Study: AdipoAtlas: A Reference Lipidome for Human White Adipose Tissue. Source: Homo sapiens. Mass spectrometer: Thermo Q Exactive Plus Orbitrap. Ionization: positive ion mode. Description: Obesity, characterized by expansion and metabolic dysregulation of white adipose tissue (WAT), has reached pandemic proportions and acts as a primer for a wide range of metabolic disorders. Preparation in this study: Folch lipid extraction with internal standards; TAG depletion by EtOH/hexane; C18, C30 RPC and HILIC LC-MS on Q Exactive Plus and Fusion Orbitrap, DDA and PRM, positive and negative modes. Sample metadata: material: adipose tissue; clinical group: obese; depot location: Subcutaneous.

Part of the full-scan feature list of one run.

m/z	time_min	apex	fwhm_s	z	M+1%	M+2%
507.452	0.76	2.5e6	6	1	51	-
509.468	0.76	2.4e6	5	-	-	-
306.243	0.76	2.3e6	6	-	-	-
294.279	0.76	2.1e6	5	-	-	-
538.432	0.76	2.1e6	6	-	-	-
273.167	0.76	2.0e6	5	-	-	-
264.269	0.76	1.7e6	5	-	-	-
488.358	0.76	1.7e6	4	-	-	-
245.100	0.76	1.6e6	6	-	-	-
209.154	0.76	1.4e6	12	-	-	-
217.117	0.76	1.3e6	6	-	-	-
201.073	0.76	1.3e6	6	-	-	-
254.160	0.76	1.3e6	7	-	-	-
280.264	0.76	1.2e6	3	-	-	-
244.227	0.76	1.2e6	4	-	-	-
524.452	0.76	1.2e6	3	-	-	-
577.519	0.76	1.2e6	11	-	-	-
568.479	0.76	1.1e6	4	-	-	-
209.074	0.76	1.1e6	6	-	-	-
237.133	0.76	1.1e6	7	-	-	-
268.212	0.76	1.1e6	6	-	-	-
193.159	0.76	1.1e6	7	-	-	-
718.646	0.76	1.1e6	3	-	-	-
190.126	0.76	1.0e6	4	-	-	-
244.206	0.76	1.0e6	7	-	-	-
250.178	0.76	9.6e5	4	-	-	-
598.417	0.76	8.7e5	4	-	-	-
296.243	0.76	8.4e5	7	-	-	-
244.191	0.76	8.4e5	5	-	-	-
316.285	0.76	8.1e5	5	-	-	-
356.192	0.76	7.5e5	2	-	-	-
240.196	0.76	7.4e5	3	-	-	-
583.377	0.76	7.4e5	5	-	-	-
334.479	0.76	7.4e5	6	-	-	-
279.217	0.76	7.3e5	5	-	-	-
564.447	0.76	6.8e5	5	-	-	-
520.509	0.76	6.8e5	4	-	-	-
194.154	0.76	6.6e5	5	-	-	-
340.285	0.76	6.4e5	8	-	-	-
175.148	0.76	5.9e5	4	-	-	-
193.144	0.78	2.8e6	4	-	-	-
300.199	0.78	1.2e6	5	-	-	-
445.636	0.78	1.0e6	3	-	-	-
441.788	0.78	9.8e5	5	-	-	-
171.149	0.78	8.8e5	17	-	-	-
608.473	0.78	8.3e5	3	-	-	-
575.504	0.78	7.5e5	4	-	-	-
612.505	0.78	7.4e5	5	-	-	-
454.338	0.78	7.3e5	5	-	-	-
152.071	0.78	7.2e5	8	-	-	-
234.124	0.78	6.7e5	9	-	-	-
296.259	0.78	6.2e5	5	-	-	-
151.112	0.78	5.8e5	10	-	-	-
236.072	0.78	5.6e5	12	-	-	-
330.300	0.79	3.9e6	3	1	27	-
848.771	0.79	3.9e6	4	1	64	-
445.408	0.79	3.8e6	6	-	-	-
654.442	0.79	3.8e6	3	1	45	-
317.157	0.79	3.8e6	4	-	-	-
877.805	0.79	3.7e6	4	-	-	-
355.213	0.79	3.3e6	4	-	-	-
159.124	0.79	3.2e6	6	-	-	-
295.175	0.79	3.1e6	4	-	-	-
346.223	0.79	3.0e6	5	-	-	-
547.281	0.79	2.9e6	3	1	42	-
532.385	0.79	2.9e6	3	1	24	-
610.541	0.79	2.9e6	4	1	41	-
216.196	0.79	2.8e6	4	-	-	-
612.557	0.79	2.8e6	4	-	-	-
249.065	0.79	2.8e6	10	-	-	-
496.421	0.79	2.6e6	4	1	27	-
568.530	0.79	2.6e6	6	1	38	-
582.458	0.79	2.5e6	4	1	40	-
297.290	0.79	2.5e6	5	-	-	-
384.772	0.79	2.5e6	5	2	48	-
485.359	0.79	2.2e6	4	-	-	-
226.165	0.79	2.2e6	6	-	-	-
221.074	0.79	2.1e6	6	-	-	-
247.181	0.79	2.1e6	5	-	-	-
626.484	0.79	2.1e6	2	-	-	-
191.023	0.79	2.0e6	10	-	-	-
610.416	0.79	2.0e6	4	-	-	-
437.374	0.79	1.9e6	4	-	-	-
902.817	0.79	1.9e6	4	-	-	-
202.098	0.79	1.9e6	9	-	-	-
626.499	0.79	1.8e6	6	1	41	-
351.243	0.79	1.8e6	3	3	44	-
180.059	0.79	1.8e6	8	-	-	-
361.183	0.79	1.7e6	4	-	-	-
726.496	0.79	1.6e6	6	1	49	-
540.447	0.79	1.6e6	4	-	-	-
231.120	0.79	1.6e6	4	-	-	-
846.755	0.79	1.6e6	4	-	-	-
330.264	0.79	1.5e6	6	-	-	-
638.572	0.79	1.5e6	3	-	-	-
288.253	0.79	1.5e6	4	-	-	-
699.472	0.79	1.4e6	2	-	-	-
202.994	0.79	1.4e6	3	-	-	-
575.377	0.79	1.4e6	3	-	-	-
342.212	0.79	1.4e6	9	-	-	-
